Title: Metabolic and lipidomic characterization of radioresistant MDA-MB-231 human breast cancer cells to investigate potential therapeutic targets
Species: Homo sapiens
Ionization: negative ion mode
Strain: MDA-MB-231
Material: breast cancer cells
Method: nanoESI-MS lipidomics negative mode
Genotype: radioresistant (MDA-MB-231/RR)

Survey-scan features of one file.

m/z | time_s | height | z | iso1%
609.9 | 71 | 7.8e3 | - | -
586.0 | 72 | 8.2e3 | - | -
610.4 | 72 | 7.3e3 | - | -
785.4 | 72 | 8.6e3 | - | -
594.1 | 72 | 1.3e4 | - | -
616.0 | 72 | 7.3e3 | - | -
587.3 | 72 | 7.1e3 | - | -
747.6 | 73 | 9.2e3 | - | -
788.3 | 73 | 1.4e4 | - | -
535.1 | 73 | 8.4e3 | - | -
608.4 | 73 | 7.7e3 | - | -
789.6 | 73 | 7.3e3 | 1 | 79
587.1 | 73 | 7.6e3 | - | -
594.2 | 73 | 1.1e4 | - | -
789.3 | 73 | 8.4e3 | - | -
558.9 | 73 | 7.0e3 | - | -
787.7 | 73 | 8.2e3 | - | -
564.1 | 74 | 1.3e4 | - | -
616.2 | 74 | 7.5e3 | - | -
596.2 | 74 | 7.6e3 | - | -
584.3 | 74 | 1.1e4 | - | -
535.3 | 75 | 7.8e3 | - | -
586.9 | 75 | 9.4e3 | - | -
565.0 | 75 | 1.2e4 | - | -
885.6 | 75 | 1.2e4 | - | -
747.6 | 75 | 8.1e3 | - | -
565.8 | 75 | 8.3e3 | - | -
578.1 | 75 | 7.0e3 | - | -
563.8 | 75 | 1.2e4 | - | -
565.1 | 76 | 1.2e4 | - | -
584.6 | 76 | 1.2e4 | - | -
787.5 | 76 | 1.1e4 | - | -
786.4 | 76 | 1.1e4 | - | -
610.2 | 76 | 7.9e3 | - | -
563.0 | 76 | 1.6e4 | - | -
786.4 | 76 | 1.1e4 | - | -
536.6 | 76 | 8.7e3 | - | -
807.7 | 76 | 7.1e3 | - | -
537.0 | 76 | 1.2e4 | - | -
564.5 | 77 | 1.0e4 | - | -
786.0 | 77 | 1.5e4 | - | -
594.2 | 77 | 1.1e4 | 1 | 49
785.5 | 77 | 1.0e4 | - | -
564.1 | 77 | 1.3e4 | - | -
566.1 | 77 | 8.4e3 | - | -
787.6 | 77 | 8.2e3 | - | -
561.0 | 77 | 7.4e3 | - | -
539.0 | 77 | 7.3e3 | - | -
587.3 | 77 | 8.8e3 | - | -
536.0 | 77 | 9.4e3 | - | -
535.0 | 77 | 9.2e3 | - | -
596.2 | 77 | 7.5e3 | 1 | 60
610.5 | 78 | 8.2e3 | - | -
584.8 | 78 | 1.5e4 | - | -
561.2 | 78 | 7.7e3 | - | -
593.6 | 78 | 7.2e3 | - | -
535.9 | 78 | 7.0e3 | - | -
584.3 | 78 | 1.2e4 | - | -
539.3 | 78 | 7.0e3 | 1 | 56
561.8 | 78 | 7.1e3 | - | -
562.0 | 78 | 9.0e3 | - | -
565.4 | 78 | 9.4e3 | - | -
760.3 | 79 | 9.7e3 | - | -
760.2 | 79 | 9.0e3 | - | -
608.7 | 79 | 7.0e3 | - | -
593.8 | 79 | 8.3e3 | - | -
785.9 | 79 | 1.5e4 | - | -
788.4 | 79 | 1.4e4 | - | -
585.9 | 79 | 8.9e3 | - | -
808.0 | 79 | 8.1e3 | - | -
536.7 | 79 | 9.8e3 | - | -
582.9 | 79 | 7.3e3 | - | -
789.5 | 79 | 7.6e3 | - | -
616.2 | 80 | 7.8e3 | - | -
568.2 | 80 | 7.4e3 | 1 | 33
596.2 | 80 | 7.0e3 | - | -
586.9 | 80 | 8.8e3 | - | -
558.9 | 80 | 8.8e3 | 1 | 48
585.1 | 80 | 1.4e4 | - | -
562.3 | 80 | 8.4e3 | - | -
594.1 | 80 | 1.3e4 | - | -
787.8 | 80 | 9.8e3 | - | -
785.3 | 80 | 7.9e3 | - | -
566.1 | 81 | 9.7e3 | - | -
786.1 | 81 | 1.4e4 | - | -
608.1 | 81 | 7.3e3 | - | -
559.0 | 81 | 7.2e3 | - | -
747.6 | 81 | 8.3e3 | - | -
596.2 | 81 | 6.9e3 | - | -
885.6 | 81 | 1.1e4 | - | -
536.0 | 81 | 7.5e3 | - | -
609.9 | 81 | 7.3e3 | - | -
564.8 | 82 | 1.2e4 | - | -
594.1 | 82 | 1.3e4 | - | -
578.1 | 82 | 7.0e3 | - | -
786.1 | 82 | 1.3e4 | - | -
585.1 | 82 | 1.4e4 | 1 | 56
537.1 | 82 | 1.3e4 | - | -
807.4 | 82 | 7.7e3 | - | -
787.7 | 82 | 8.9e3 | - | -
747.6 | 83 | 8.2e3 | - | -
789.3 | 83 | 7.2e3 | - | -
609.9 | 83 | 7.1e3 | - | -
534.8 | 83 | 7.4e3 | - | -
563.2 | 83 | 1.7e4 | - | -
788.5 | 83 | 1.4e4 | - | -
535.1 | 83 | 9.2e3 | - | -
565.7 | 83 | 7.9e3 | - | -
565.3 | 83 | 1.1e4 | - | -
610.3 | 83 | 7.3e3 | - | -
586.5 | 83 | 7.2e3 | - | -
564.9 | 84 | 1.4e4 | - | -
562.0 | 84 | 9.7e3 | - | -
537.0 | 84 | 1.3e4 | - | -
787.8 | 84 | 7.4e3 | - | -
586.6 | 84 | 8.5e3 | - | -
586.9 | 84 | 8.5e3 | - | -
616.0 | 84 | 7.4e3 | - | -
760.6 | 84 | 8.7e3 | - | -
747.6 | 84 | 8.7e3 | - | -
582.6 | 84 | 7.7e3 | - | -
759.6 | 84 | 7.7e3 | - | -
537.0 | 85 | 1.1e4 | - | -
616.0 | 85 | 7.9e3 | - | -
807.6 | 85 | 7.2e3 | - | -
585.0 | 85 | 1.5e4 | - | -
564.1 | 85 | 1.1e4 | - | -
561.1 | 85 | 7.2e3 | - | -
608.1 | 85 | 7.4e3 | - | -
563.3 | 85 | 1.4e4 | - | -
885.6 | 85 | 1.3e4 | 1 | 45
584.8 | 86 | 1.5e4 | - | -
564.2 | 86 | 1.3e4 | - | -
562.6 | 86 | 1.3e4 | - | -
596.2 | 86 | 7.1e3 | 1 | 60
609.1 | 86 | 6.9e3 | - | -
565.0 | 86 | 1.1e4 | 1 | 55
616.0 | 86 | 7.5e3 | - | -
563.6 | 86 | 1.3e4 | - | -
807.9 | 87 | 7.6e3 | - | -
610.6 | 87 | 7.3e3 | - | -
760.3 | 87 | 8.5e3 | - | -
885.6 | 87 | 1.2e4 | 1 | 56
608.2 | 87 | 7.0e3 | - | -
747.6 | 88 | 7.7e3 | - | -
578.1 | 88 | 6.9e3 | - | -
562.4 | 88 | 1.1e4 | - | -
789.0 | 88 | 8.9e3 | - | -
584.3 | 88 | 1.2e4 | - | -
584.7 | 88 | 1.2e4 | - | -
584.1 | 88 | 7.9e3 | - | -
585.3 | 88 | 1.1e4 | - | -
807.3 | 88 | 6.9e3 | - | -
788.4 | 88 | 1.5e4 | - | -
535.0 | 88 | 1.1e4 | - | -
537.3 | 88 | 1.1e4 | - | -
759.7 | 88 | 7.5e3 | - | -
760.1 | 89 | 9.0e3 | - | -
566.2 | 89 | 8.5e3 | - | -
608.9 | 89 | 6.9e3 | - | -
747.6 | 89 | 7.7e3 | - | -
787.9 | 89 | 9.5e3 | - | -
587.0 | 89 | 9.1e3 | - | -
616.2 | 89 | 7.6e3 | - | -
559.0 | 89 | 7.6e3 | - | -
818.5 | 89 | 7.6e3 | - | -
594.2 | 89 | 1.2e4 | - | -
536.6 | 89 | 8.4e3 | - | -
788.4 | 90 | 1.4e4 | - | -
535.0 | 90 | 8.3e3 | - | -
747.6 | 90 | 7.6e3 | - | -
565.0 | 90 | 1.2e4 | - | -
594.4 | 90 | 9.6e3 | - | -
610.2 | 90 | 8.3e3 | - | -
566.0 | 91 | 9.2e3 | - | -
568.2 | 91 | 7.2e3 | 1 | 32
562.1 | 91 | 9.5e3 | - | -
536.2 | 91 | 9.0e3 | - | -
586.0 | 91 | 8.9e3 | - | -
807.6 | 91 | 8.2e3 | - | -
885.6 | 91 | 1.2e4 | - | -
563.4 | 91 | 1.2e4 | - | -
565.7 | 91 | 6.9e3 | - | -
534.9 | 92 | 8.2e3 | - | -
789.5 | 92 | 7.5e3 | - | -
559.0 | 92 | 7.4e3 | - | -
584.5 | 92 | 1.1e4 | - | -
787.8 | 92 | 1.1e4 | - | -
785.4 | 92 | 9.5e3 | - | -
578.2 | 92 | 6.9e3 | - | -
786.6 | 92 | 1.2e4 | - | -
587.0 | 92 | 8.2e3 | - | -
886.6 | 92 | 7.9e3 | - | -
610.6 | 92 | 7.7e3 | - | -
583.2 | 92 | 7.2e3 | - | -
747.6 | 93 | 8.8e3 | - | -
536.2 | 93 | 8.4e3 | - | -
564.9 | 93 | 1.3e4 | - | -
537.2 | 93 | 1.2e4 | - | -
562.5 | 93 | 1.1e4 | - | -
564.0 | 93 | 1.1e4 | - | -
786.3 | 93 | 1.3e4 | - | -
759.9 | 93 | 8.4e3 | - | -
608.2 | 93 | 7.4e3 | - | -
789.3 | 93 | 8.6e3 | 1 | 71
885.6 | 94 | 1.1e4 | - | -
596.4 | 94 | 6.9e3 | - | -
563.2 | 94 | 1.5e4 | - | -
747.6 | 94 | 8.0e3 | - | -
584.6 | 94 | 1.3e4 | - | -
585.0 | 94 | 1.6e4 | - | -
788.5 | 94 | 1.5e4 | - | -
562.2 | 94 | 1.1e4 | - | -
566.1 | 94 | 9.1e3 | - | -
789.4 | 95 | 8.8e3 | - | -
585.6 | 95 | 7.3e3 | - | -
563.1 | 95 | 1.7e4 | - | -
563.6 | 95 | 1.4e4 | - | -
785.7 | 95 | 1.2e4 | - | -
616.2 | 95 | 7.2e3 | - | -
563.7 | 95 | 9.3e3 | - | -
583.9 | 95 | 7.5e3 | - | -
594.2 | 95 | 1.2e4 | - | -
564.6 | 95 | 9.4e3 | - | -
536.4 | 95 | 9.0e3 | - | -
608.7 | 96 | 7.5e3 | - | -
578.1 | 96 | 7.6e3 | - | -
616.0 | 96 | 7.6e3 | - | -
785.2 | 96 | 7.0e3 | - | -
563.0 | 96 | 1.8e4 | - | -
562.7 | 96 | 1.4e4 | - | -
535.1 | 96 | 8.8e3 | - | -
786.0 | 96 | 1.3e4 | - | -
596.2 | 96 | 7.4e3 | 1 | 58
537.2 | 96 | 1.0e4 | - | -
807.9 | 96 | 7.2e3 | 1 | 70
584.7 | 97 | 1.3e4 | - | -
787.0 | 97 | 9.6e3 | - | -
535.1 | 97 | 8.2e3 | - | -
537.0 | 97 | 1.4e4 | 1 | 41
534.9 | 97 | 8.4e3 | - | -
586.6 | 97 | 8.0e3 | - | -
807.3 | 97 | 7.0e3 | - | -
747.6 | 97 | 8.3e3 | - | -
586.1 | 97 | 8.0e3 | - | -
606.9 | 97 | 7.2e3 | - | -
788.4 | 97 | 1.4e4 | - | -
561.4 | 98 | 7.9e3 | - | -
563.7 | 98 | 1.1e4 | - | -
583.0 | 98 | 7.8e3 | - | -
585.2 | 98 | 1.2e4 | - | -
786.0 | 99 | 1.3e4 | - | -
786.7 | 99 | 1.1e4 | - | -
886.6 | 99 | 7.8e3 | - | -
886.0 | 99 | 7.4e3 | - | -
564.7 | 99 | 1.2e4 | - | -
718.6 | 99 | 7.8e3 | - | -
586.7 | 99 | 8.4e3 | - | -
535.3 | 99 | 8.2e3 | - | -
562.0 | 100 | 7.7e3 | - | -
788.0 | 100 | 1.0e4 | - | -
760.5 | 100 | 9.7e3 | - | -
566.2 | 100 | 1.0e4 | - | -
747.7 | 100 | 7.7e3 | - | -
584.8 | 100 | 1.4e4 | - | -
585.4 | 100 | 1.1e4 | - | -
566.6 | 100 | 7.5e3 | - | -
564.4 | 100 | 1.2e4 | - | -
565.6 | 100 | 8.0e3 | - | -
786.3 | 101 | 1.3e4 | - | -
609.1 | 101 | 7.2e3 | - | -
885.6 | 101 | 1.1e4 | 1 | 57
578.3 | 101 | 6.9e3 | - | -
537.0 | 101 | 1.2e4 | - | -
587.0 | 101 | 9.0e3 | - | -
562.2 | 101 | 1.1e4 | - | -
785.6 | 101 | 1.0e4 | - | -
616.0 | 101 | 7.9e3 | - | -
596.2 | 101 | 7.1e3 | - | -
748.5 | 102 | 7.3e3 | - | -
584.8 | 102 | 1.6e4 | - | -
610.2 | 102 | 8.8e3 | - | -
584.0 | 102 | 7.5e3 | - | -
788.5 | 102 | 1.4e4 | 1 | 54
559.0 | 102 | 7.0e3 | - | -
536.2 | 102 | 7.2e3 | - | -
788.3 | 103 | 1.3e4 | 1 | 58
566.1 | 103 | 8.7e3 | - | -
564.3 | 103 | 1.0e4 | - | -
565.1 | 103 | 1.3e4 | - | -
562.7 | 103 | 1.4e4 | - | -
564.1 | 103 | 1.3e4 | - | -
747.5 | 103 | 8.4e3 | - | -
609.0 | 103 | 7.4e3 | - | -
785.3 | 103 | 7.4e3 | - | -
612.3 | 103 | 7.2e3 | - | -
586.8 | 103 | 9.8e3 | - | -
807.5 | 103 | 7.0e3 | 1 | 81
537.1 | 104 | 1.4e4 | - | -
760.3 | 104 | 8.9e3 | - | -
587.2 | 104 | 8.7e3 | - | -
747.8 | 104 | 7.0e3 | - | -
594.1 | 104 | 1.2e4 | - | -
760.6 | 104 | 7.4e3 | - | -
534.9 | 104 | 9.0e3 | - | -
786.0 | 104 | 1.2e4 | - | -
536.5 | 104 | 8.9e3 | - | -
582.7 | 105 | 7.3e3 | - | -
583.0 | 105 | 7.7e3 | - | -
565.1 | 105 | 1.3e4 | - | -
586.0 | 105 | 9.4e3 | - | -
807.8 | 105 | 7.3e3 | - | -
578.0 | 105 | 7.0e3 | - | -
563.2 | 105 | 1.5e4 | - | -
610.2 | 105 | 8.0e3 | - | -
785.6 | 105 | 1.1e4 | - | -
885.6 | 105 | 1.1e4 | - | -
565.5 | 106 | 9.3e3 | - | -
788.4 | 106 | 1.5e4 | - | -
788.0 | 106 | 1.3e4 | - | -
566.3 | 106 | 8.7e3 | - | -
785.9 | 106 | 1.3e4 | - | -
747.7 | 106 | 7.1e3 | - | -
585.1 | 106 | 1.4e4 | - | -
789.2 | 106 | 7.1e3 | - | -
559.0 | 107 | 7.5e3 | - | -
748.6 | 107 | 7.2e3 | - | -
594.2 | 107 | 1.2e4 | - | -
562.3 | 107 | 7.6e3 | - | -
787.5 | 107 | 7.4e3 | - | -
595.1 | 107 | 6.9e3 | - | -
561.2 | 108 | 7.7e3 | - | -
596.2 | 108 | 7.5e3 | - | -
616.1 | 108 | 7.1e3 | - | -
535.1 | 108 | 8.6e3 | - | -
562.7 | 109 | 1.3e4 | - | -
564.5 | 109 | 1.2e4 | - | -
558.8 | 109 | 7.2e3 | - | -
537.2 | 109 | 1.1e4 | - | -
760.3 | 109 | 9.8e3 | - | -
586.2 | 109 | 9.7e3 | - | -
785.4 | 109 | 9.2e3 | - | -
760.0 | 109 | 8.7e3 | - | -
585.6 | 109 | 8.4e3 | - | -
761.4 | 109 | 7.7e3 | - | -
788.5 | 109 | 1.4e4 | - | -
760.5 | 109 | 9.7e3 | - | -
562.0 | 109 | 8.6e3 | - | -
565.6 | 110 | 7.8e3 | - | -
807.8 | 110 | 8.4e3 | - | -
536.0 | 110 | 6.9e3 | - | -
565.0 | 110 | 1.2e4 | - | -
584.2 | 110 | 9.7e3 | - | -
610.3 | 110 | 7.7e3 | - | -
787.2 | 110 | 9.3e3 | - | -
564.8 | 110 | 1.2e4 | - | -
585.6 | 111 | 8.1e3 | - | -
534.8 | 111 | 7.0e3 | - | -
568.1 | 111 | 7.3e3 | - | -
786.2 | 111 | 1.4e4 | - | -
747.6 | 111 | 1.0e4 | - | -
615.9 | 111 | 7.3e3 | - | -
788.6 | 112 | 1.1e4 | - | -
885.6 | 112 | 1.1e4 | - | -
596.3 | 112 | 7.6e3 | - | -
594.3 | 112 | 1.0e4 | - | -
562.1 | 112 | 9.0e3 | - | -
564.4 | 112 | 1.1e4 | - | -
565.5 | 112 | 9.0e3 | - | -
760.1 | 112 | 8.2e3 | - | -
586.9 | 112 | 9.4e3 | - | -
785.4 | 112 | 8.4e3 | - | -
536.7 | 113 | 1.0e4 | - | -
786.9 | 113 | 1.1e4 | - | -
788.3 | 113 | 1.4e4 | - | -
885.7 | 113 | 9.5e3 | - | -
594.2 | 113 | 1.1e4 | - | -
593.6 | 113 | 8.1e3 | - | -
562.3 | 113 | 6.9e3 | - | -
787.7 | 113 | 1.0e4 | - | -
585.1 | 114 | 1.3e4 | - | -
747.6 | 114 | 7.6e3 | - | -
564.4 | 114 | 1.1e4 | - | -
558.9 | 114 | 8.0e3 | - | -
786.8 | 114 | 1.0e4 | - | -
885.6 | 114 | 1.0e4 | - | -
565.1 | 115 | 1.4e4 | - | -
747.7 | 115 | 8.1e3 | - | -
608.5 | 115 | 7.7e3 | - | -
616.1 | 115 | 8.4e3 | - | -
787.9 | 116 | 9.8e3 | - | -
566.3 | 116 | 8.3e3 | - | -
788.5 | 116 | 1.5e4 | - | -
787.3 | 116 | 9.1e3 | - | -
562.7 | 116 | 1.3e4 | - | -
786.5 | 116 | 1.1e4 | - | -
585.6 | 116 | 7.5e3 | - | -
786.3 | 118 | 1.2e4 | - | -
562.5 | 118 | 1.0e4 | - | -
565.3 | 119 | 1.2e4 | - | -
